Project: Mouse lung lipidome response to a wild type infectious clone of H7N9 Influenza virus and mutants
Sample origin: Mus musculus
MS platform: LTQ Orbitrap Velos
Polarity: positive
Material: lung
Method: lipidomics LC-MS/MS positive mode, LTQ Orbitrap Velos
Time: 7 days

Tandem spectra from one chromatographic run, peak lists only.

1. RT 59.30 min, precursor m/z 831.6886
mz,intensity
183.9926,100
385.2183,3
386.3493,3
446.3521,13
447.3464,13
646.5707,2
771.5974,5
772.5365,9
773.5359,4
787.6228,8
788.6436,3
812.7731,3
813.7395,15

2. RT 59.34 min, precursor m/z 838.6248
mz,intensity
184.0395,67
184.8027,3
651.6382,2
652.7899,8
653.6429,100
654.6428,9
655.7021,4
756.7539,6
777.7740,7
778.6895,72
779.6687,28
780.6947,10
791.6614,4
820.8519,3

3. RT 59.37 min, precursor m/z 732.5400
mz,intensity
183.9987,53
339.3032,4
340.2860,7
341.3431,3
364.2642,8
365.2563,13
366.2727,7
367.3771,2
368.3534,4
369.3090,3
392.2980,16
393.2721,24
394.2635,16
591.6073,100
714.7161,11

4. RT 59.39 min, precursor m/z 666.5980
mz,intensity
100.1117,14
184.0721,59
210.7985,6
264.2672,8
277.8194,7
309.2765,25
310.2811,23
311.2928,100
312.2972,21
395.7496,5
497.2698,8
498.2725,16
542.4885,11
554.3376,14

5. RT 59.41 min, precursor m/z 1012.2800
mz,intensity
340.9758,23
343.0494,29
343.9498,22
355.0981,47
371.1132,31
389.2750,34
402.1884,22
403.3792,21
424.2648,18
429.1405,27
550.5057,25
594.2586,24
603.7046,17
632.5079,32
729.5792,58
730.6920,100
731.6154,29
755.7622,20
768.7708,26
792.5729,18
850.7015,18
867.0697,21
908.9915,19
926.6049,23
952.8008,26
979.8361,18
993.9291,44
994.8383,73

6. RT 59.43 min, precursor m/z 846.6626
mz,intensity
120.9655,20
124.9993,3
146.9807,4
164.0072,34
184.0721,100
519.2841,2
683.5918,23
705.5745,42
787.5491,3
803.5549,3

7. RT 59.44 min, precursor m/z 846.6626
mz,intensity
184.0352,10
562.3643,3
564.3339,2
661.6888,37
663.6335,3
683.7612,3
705.6769,100
706.5309,3
723.6334,8
783.9004,4
786.7739,6
787.6575,47
788.6763,3
801.8915,5
803.6152,96
804.5513,2
828.6399,14
829.6912,3

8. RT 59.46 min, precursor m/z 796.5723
mz,intensity
184.0359,9
616.6932,2
655.6315,100
656.4167,4
736.6348,25
737.6204,15

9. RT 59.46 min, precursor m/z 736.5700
mz,intensity
124.9991,3
146.9809,3
184.0721,100
185.0759,23
186.0765,10
294.3131,3
612.5645,11

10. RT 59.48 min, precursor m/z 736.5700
mz,intensity
183.9863,100
184.9659,30
186.0508,11
590.6658,2
612.5844,27

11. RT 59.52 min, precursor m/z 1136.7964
mz,intensity
614.7532,2
632.6908,27
650.7930,20
694.5105,2
757.0923,3
759.9158,2
781.6210,2
794.8685,5
810.7428,2
812.7063,4
835.7925,2
904.9089,3
944.2780,2
956.8033,6
974.9381,2
1054.6185,4
1055.9784,4
1077.4515,2
1078.2277,3
1101.0864,5
1104.9358,3
1118.1788,6
1118.9722,100

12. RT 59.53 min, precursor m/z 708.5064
mz,intensity
184.0722,20
185.0757,4
186.0767,2
439.2003,6
495.2630,75
551.3250,100
607.3875,51
663.4496,10

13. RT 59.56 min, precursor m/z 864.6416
mz,intensity
183.9908,100
578.5436,2
657.7227,2
679.6304,25
681.7108,3
777.5912,4
782.7042,9
801.8293,2
804.6655,8
805.6361,12
806.6804,6
846.7404,4

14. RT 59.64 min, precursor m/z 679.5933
mz,intensity
184.0648,5
323.2714,4
341.3686,2
405.3005,3
451.4343,3
491.5434,2
511.3968,3
538.5815,7
549.2644,3
551.4469,3
557.8856,2
567.3257,12
587.5447,3
603.6667,3
605.4901,9
607.5239,4
616.6284,4
619.6327,7
621.6592,4
622.7988,4
623.4443,49
633.5620,5
634.6589,19
643.0161,2
643.6642,4
644.4635,6
661.4664,100
662.6209,24

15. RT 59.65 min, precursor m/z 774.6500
mz,intensity
184.0399,100
185.0193,11
385.2885,3
390.2874,8
414.3345,2
496.4981,4
633.6731,55
650.6743,31
651.7117,4
731.5902,37
755.7224,2
756.7146,14

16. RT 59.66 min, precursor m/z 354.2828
mz,intensity
103.0786,100
175.1034,75
267.0121,6
337.2557,31

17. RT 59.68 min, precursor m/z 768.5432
mz,intensity
184.0082,2
627.5715,100
628.3412,4
709.5530,36
725.5601,11

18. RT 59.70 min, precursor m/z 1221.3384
mz,intensity
281.1175,22
341.1987,17
355.0939,13
429.2731,27
446.1024,6
505.5820,11
650.8619,8
949.1442,2
1168.6296,11
1171.1488,5
1186.7992,100
1187.5736,44

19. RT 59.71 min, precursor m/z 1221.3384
mz,intensity
267.0400,8
341.2609,3
355.3562,11
356.1350,4
369.0193,7
402.1072,8
429.1284,9
503.3250,19
725.1016,10
866.8077,6
1133.0714,7
1177.8154,10
1184.3821,7
1186.4513,100
1191.9835,14

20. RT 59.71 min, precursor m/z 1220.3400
mz,intensity
281.1621,7
341.0624,17
355.1542,17
415.2161,4
429.2001,42
519.1658,7
553.4691,3
571.2114,5
577.5969,18
593.5132,7
610.3044,3
637.4275,6
852.2758,8
915.7771,7
1015.6711,7
1108.3748,23
1168.3898,8
1179.1310,11
1183.9680,8
1185.4010,100
1202.1429,10

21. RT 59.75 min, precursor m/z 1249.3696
mz,intensity
267.0574,7
281.0986,50
282.1221,7
287.0002,6
325.1202,46
341.1382,45
342.9799,9
355.3101,29
356.2029,15
357.2073,26
371.0011,26
373.1425,8
399.0729,5
429.1059,22
430.2292,27
431.4799,32
503.3307,23
504.1830,49
505.8369,10
519.1991,15
520.1951,29
578.1331,25
616.6003,7
651.8188,10
1028.0925,15
1130.2258,20
1184.9308,25
1187.3047,100

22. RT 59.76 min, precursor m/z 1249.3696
mz,intensity
250.9638,9
267.0842,10
281.1793,24
282.1376,12
295.2854,15
328.1037,7
341.1766,19
342.1517,9
355.0754,76
356.1691,44
369.3571,16
372.2614,28
392.4744,7
415.1143,5
429.1562,100
430.1764,15
445.0750,19
503.2205,76
504.2947,32
519.2456,33
577.6943,11
642.1548,6
785.6140,22
884.7792,30
941.7180,25
1170.2461,17
1184.7802,13
1186.3749,69

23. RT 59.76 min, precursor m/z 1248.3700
mz,intensity
251.0314,5
267.0545,5
281.0595,20
325.0145,17
326.9647,9
341.0634,39
355.0962,82
368.9692,9
371.1670,41
429.1494,100
445.2548,29
445.9476,5
503.0979,45
519.2162,11
577.1759,9
658.3783,9
885.3844,9
940.8636,6
1037.3718,8
1078.1356,8
1163.7429,5
1167.6621,6
1185.3542,66
1189.0015,6
1191.0817,7
1194.9357,10
1210.7068,7
1230.9969,9

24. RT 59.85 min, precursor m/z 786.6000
mz,intensity
184.0686,100
185.0122,4
601.5955,4
602.5876,7
603.5793,3
624.7247,3
645.7045,4
725.6079,6
726.6096,58
727.5979,28
767.6990,4
768.7178,5

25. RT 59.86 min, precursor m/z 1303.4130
mz,intensity
383.2503,9
613.7919,12
650.8793,9
765.7224,8
774.7791,8
777.0256,9
791.0320,17
821.7360,9
832.8008,13
836.6974,9
958.8839,5
995.2389,8
995.8494,8
996.9403,100
997.7969,41
1013.0056,3
1023.6542,8
1030.2096,9
1069.9133,4
1117.9902,15
1134.0847,11
1214.3395,8
1228.0350,5
1244.8335,11
1246.1805,15
1260.9691,12
1286.1470,26
1286.9645,10

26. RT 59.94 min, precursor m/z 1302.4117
mz,intensity
529.4199,6
667.8823,6
668.5512,5
693.5278,3
800.6027,6
808.6257,6
823.7632,3
836.0000,5
841.7865,8
856.3596,9
885.7462,3
933.8684,4
951.1244,8
984.9989,3
994.8204,100
995.7482,45
1029.9670,4
1096.9791,3
1098.9678,3
1110.0215,5
1231.6061,4
1241.1976,4
1242.2604,13
1244.2944,3
1252.8059,7
1267.3804,6
1283.9968,27
1284.9668,4

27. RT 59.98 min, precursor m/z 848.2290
mz,intensity
183.9739,5
207.0382,8
237.0415,100
266.9891,3
281.0785,2
311.0660,15
340.9951,5
355.0440,13
371.0841,13
385.0887,6
429.0856,11
445.0867,14
459.1008,6
503.1218,3
533.1479,5
706.6346,5
707.6604,11
788.6514,27
789.6328,14
804.7025,4

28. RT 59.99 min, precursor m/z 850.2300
mz,intensity
163.0598,2
184.0721,26
185.0758,2
223.0623,7
237.0777,100
238.0783,25
239.0742,23
311.0964,4

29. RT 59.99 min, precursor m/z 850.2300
mz,intensity
184.0008,9
207.0793,9
237.0539,100
238.0088,31
239.0104,28
266.9658,4
311.0911,14
312.1167,6
313.0412,8
341.0378,4
355.0298,11
356.1105,4
357.0431,7
371.0602,9
372.0524,7
373.0634,7
429.2098,4
431.1595,10
445.2003,10
446.1517,5
447.1945,10
461.1901,5
535.1937,5
708.6880,20
709.6936,31
790.5571,20
791.6615,10
831.6709,4

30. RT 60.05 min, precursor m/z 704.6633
mz,intensity
124.9991,3
184.0722,100
185.0759,12
294.3154,2
313.2719,13
340.2912,2

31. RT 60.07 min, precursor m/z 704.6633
mz,intensity
183.9826,57
185.0184,9
313.2444,20
314.0693,2
340.3198,3
341.3711,7
364.2357,26
365.2469,18
366.3533,9
391.2653,4
392.2881,100
392.8895,4
563.5874,33
606.5760,2
646.5815,2
686.5760,40
687.6496,6

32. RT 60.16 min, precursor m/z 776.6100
mz,intensity
184.0301,45
185.0089,3
385.2815,14
390.2344,2
392.3373,41
633.7440,2
634.6832,5
635.6636,34
651.6837,5
652.6674,100
653.5332,3
732.6780,4
733.5819,7
758.6483,10

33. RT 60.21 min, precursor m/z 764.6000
mz,intensity
184.0249,100
184.9812,26
186.0034,10
623.5364,5
639.6218,7
640.6706,10

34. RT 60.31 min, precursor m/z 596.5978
mz,intensity
95.0852,3
109.1008,2
266.2831,18
284.2935,40
294.3140,8
302.3040,6
312.3247,31
330.3351,3
560.5734,7
578.5835,100

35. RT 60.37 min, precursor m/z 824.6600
mz,intensity
184.0076,45
641.5905,3
683.6211,100
684.2899,5
763.8427,2
764.6558,22
765.6177,24
780.6439,3
806.7559,3

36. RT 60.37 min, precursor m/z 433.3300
mz,intensity
98.9837,100
149.0224,20
208.9515,23
210.9486,28
212.9452,3
238.9977,5
320.9164,6
322.9140,5
424.7984,4

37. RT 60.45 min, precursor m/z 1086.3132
mz,intensity
250.9555,3
266.9628,5
281.0256,17
325.0283,5
340.9975,15
355.0605,53
371.1315,15
415.0645,4
429.1778,27
431.2520,3
445.2146,8
459.4299,3
462.2937,5
503.1675,29
509.2845,4
519.1716,4
577.2230,6
747.7214,6
784.8894,2
798.9960,3
829.3582,3
835.9575,3
1027.1041,2
1035.3762,3
1037.2318,100
1051.4312,25
1067.9163,16
1068.9888,5

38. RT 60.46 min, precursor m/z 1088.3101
mz,intensity
221.0683,7
281.0807,21
281.9623,10
283.0667,6
341.0139,13
343.0460,6
355.0530,51
356.0359,39
357.0248,33
372.1509,6
429.1732,47
430.1262,25
431.1471,21
446.1827,9
447.1051,9
503.2411,23
504.2285,23
505.1920,18
577.2363,9
578.4854,8
579.2811,13
1028.9166,7
1037.5006,8
1038.8712,82
1039.4866,100
1052.3274,6
1053.3801,60
1071.0413,9

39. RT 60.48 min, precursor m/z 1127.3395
mz,intensity
281.0152,10
340.9659,5
355.1737,7
421.3127,11
429.1225,12
498.3444,100
511.2573,8
537.0107,4
605.3781,6
675.5844,5
697.1862,5
737.7327,5
799.5293,5
835.8181,6
868.7115,4
871.6537,6
877.9019,6
899.9658,5
943.0603,4
996.0905,5
1026.1438,8
1033.0553,4
1068.0261,8
1069.0500,8
1069.7239,5
1092.4712,5
1109.9900,15
1111.1877,17

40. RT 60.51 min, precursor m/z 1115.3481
mz,intensity
250.9465,9
267.0908,15
281.0360,29
299.0772,10
325.1090,16
341.0492,15
343.1703,8
355.0902,100
356.0681,45
357.0371,36
369.0313,10
371.0664,13
372.1292,10
429.2074,56
430.1569,27
431.1149,27
447.3161,8
503.2343,40
504.2498,19
505.2899,14
577.1933,8
578.4826,18
653.1384,8
1038.6910,36
1039.4098,38
1053.1387,53
1070.6705,9
1098.0262,11

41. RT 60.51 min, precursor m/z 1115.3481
mz,intensity
266.8454,25
281.0983,67
281.9233,12
341.0027,52
342.0460,10
355.0974,100
356.1018,55
359.0250,8
371.0958,36
372.1300,12
415.1444,8
429.1255,96
430.1078,52
445.2075,37
446.1958,27
503.1394,71
504.1236,50
519.1332,12
520.2213,16
577.2501,17
578.3142,16
1022.2731,9
1037.3478,23
1038.3435,48
1052.3005,87
1069.7614,39
1070.8167,24
1097.8174,12

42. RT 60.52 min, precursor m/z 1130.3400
mz,intensity
280.8314,53
295.0684,62
355.1550,82
373.1130,62
490.9926,70
499.3044,38
500.3517,27
551.7851,30
575.7783,44
761.7356,11
791.2019,100
862.9288,24
896.0596,36
943.8671,45
947.4900,41
970.9669,87
1009.7118,40
1068.1718,40
1071.1777,68
1072.8516,44
1095.7694,74
1112.2538,93
1113.3363,82

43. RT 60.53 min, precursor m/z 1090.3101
mz,intensity
281.1355,5
283.1248,8
341.0653,8
341.9481,4
355.1700,24
356.1823,23
357.1480,25
358.0729,9
359.0844,3
429.2057,6
430.1312,7
431.2179,18
447.2727,4
503.2723,7
504.2491,5
505.2039,6
507.2238,7
580.4893,3
581.2791,4
588.9644,6
604.6403,10
1025.3821,3
1028.0283,4
1039.2192,4
1041.2142,100
1054.2114,11
1055.3871,29
1072.2997,6

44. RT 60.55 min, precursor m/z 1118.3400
mz,intensity
264.2827,29
281.0147,34
283.0878,34
341.0214,38
355.1395,77
356.1011,88
357.1824,69
358.0180,29
373.1808,17
429.1248,54
430.1713,19
431.2203,18
433.2587,24
447.4547,24
505.2292,42
506.3328,49
507.3127,28
577.8943,17
602.8274,19
613.7501,18
614.7124,30
632.7191,100
957.0288,51
998.7195,14
1040.0831,17
1041.3345,71
1055.3838,50
1058.6719,17

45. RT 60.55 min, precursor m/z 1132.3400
mz,intensity
292.2372,32
371.2541,29
510.2035,14
605.4180,30
628.7532,55
641.0268,23
646.7119,13
685.6765,100
763.7407,14
804.4379,31
832.8241,15
839.7697,30
868.9285,16
877.0497,39
912.5439,24
928.9336,21
956.1499,27
981.1836,12
1001.8306,33
1004.5454,16
1020.0558,23
1021.0747,14
1053.5234,22
1071.9886,17
1076.7024,23
1080.6208,29
1107.6439,82
1114.1567,67

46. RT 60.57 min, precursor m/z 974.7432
mz,intensity
390.3354,4
515.6031,3
551.8821,5
577.5720,3
627.6013,2
632.8245,27
650.6797,9
791.7312,4
795.8129,3
812.9584,5
828.8951,3
835.8541,4
836.8584,3
838.8718,3
843.8668,2
854.8033,4
857.0697,4
876.3632,2
883.8655,3
892.7979,3
893.9703,7
911.9344,17
915.0262,5
919.9348,3
930.1127,4
938.6180,6
956.9695,100
957.9003,4

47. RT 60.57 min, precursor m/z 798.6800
mz,intensity
184.0092,45
185.0812,2
613.6766,6
615.6305,4
618.6869,15
636.6115,5
655.6775,2
656.6545,6
657.6577,92
658.5831,2
738.6417,4
739.6379,41
740.6633,3
755.5060,13
780.7323,100
781.7198,3

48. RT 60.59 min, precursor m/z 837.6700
mz,intensity
146.9810,19
184.0722,9
652.5956,18
653.6010,100
654.6046,93
776.5874,5
777.5921,70
778.5966,83
837.6705,15

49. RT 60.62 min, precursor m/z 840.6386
mz,intensity
183.9899,52
654.8317,3
655.6137,100
656.5093,2
779.5825,3
780.6368,15
781.6492,5

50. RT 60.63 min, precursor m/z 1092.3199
mz,intensity
131.9593,72
140.8267,76
153.8449,75
165.0848,66
182.8525,72
197.9610,100
214.0740,92
250.1359,80
272.2819,83
289.2574,77
328.0401,76
344.6618,67
357.8512,77
363.3958,87
612.4098,82
652.2506,79
685.6452,78
978.0348,75
1065.8531,76

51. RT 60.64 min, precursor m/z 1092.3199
mz,intensity
1043.2483,100
1057.1791,37
